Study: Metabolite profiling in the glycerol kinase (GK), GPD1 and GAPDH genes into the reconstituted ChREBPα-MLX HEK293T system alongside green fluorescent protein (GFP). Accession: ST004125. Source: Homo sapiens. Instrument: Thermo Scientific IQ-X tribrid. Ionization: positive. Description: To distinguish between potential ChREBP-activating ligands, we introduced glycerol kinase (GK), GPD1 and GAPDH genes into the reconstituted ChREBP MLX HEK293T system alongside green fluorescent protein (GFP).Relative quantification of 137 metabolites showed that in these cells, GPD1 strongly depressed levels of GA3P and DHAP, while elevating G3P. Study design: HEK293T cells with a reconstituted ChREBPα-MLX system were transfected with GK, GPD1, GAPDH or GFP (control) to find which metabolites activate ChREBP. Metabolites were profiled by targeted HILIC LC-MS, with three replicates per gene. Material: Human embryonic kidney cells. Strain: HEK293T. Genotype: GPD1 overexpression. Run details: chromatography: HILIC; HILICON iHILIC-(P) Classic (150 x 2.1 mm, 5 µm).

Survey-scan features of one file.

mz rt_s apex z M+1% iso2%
329.219 494 1.7e5 1 16 -
560.079 494 1.4e5 - - -
272.172 494 1.1e5 - - -
246.080 494 1.1e5 - - -
242.043 494 1.1e5 - - -
165.113 494 9.3e4 - - -
115.087 494 7.0e4 - - -
250.082 494 6.0e4 - - -
249.064 494 4.7e4 - - -
340.028 494 4.4e4 - - -
333.177 495 2.7e5 1 14 -
244.166 495 2.1e5 - - -
425.045 495 1.5e5 - - -
136.590 495 1.1e5 - - -
867.135 495 5.7e4 - - -
335.065 495 5.1e4 - - -
250.051 495 4.3e4 - - -
791.156 497 2.7e5 1 31 -
204.123 497 2.4e5 - - -
296.065 497 4.4e4 - - -
630.072 498 3.0e5 1 21 -
646.046 498 2.5e5 1 23 -
391.195 498 1.7e5 - - -
315.059 498 9.4e4 - - -
161.092 498 4.5e4 - - -
184.053 498 3.5e4 - - -
625.117 500 5.7e5 1 16 -
422.037 500 4.7e5 1 26 -
489.116 500 3.5e5 1 17 -
126.055 500 3.3e5 - - -
96.045 500 2.3e5 - - -
572.069 500 1.5e5 - - -
98.060 500 1.4e5 - - -
97.029 500 9.5e4 - - -
127.039 500 9.0e4 - - -
238.092 500 7.9e4 - - -
857.081 500 6.7e4 - - -
109.029 500 4.8e4 - - -
157.097 500 4.8e4 - - -
152.022 500 4.7e4 - - -
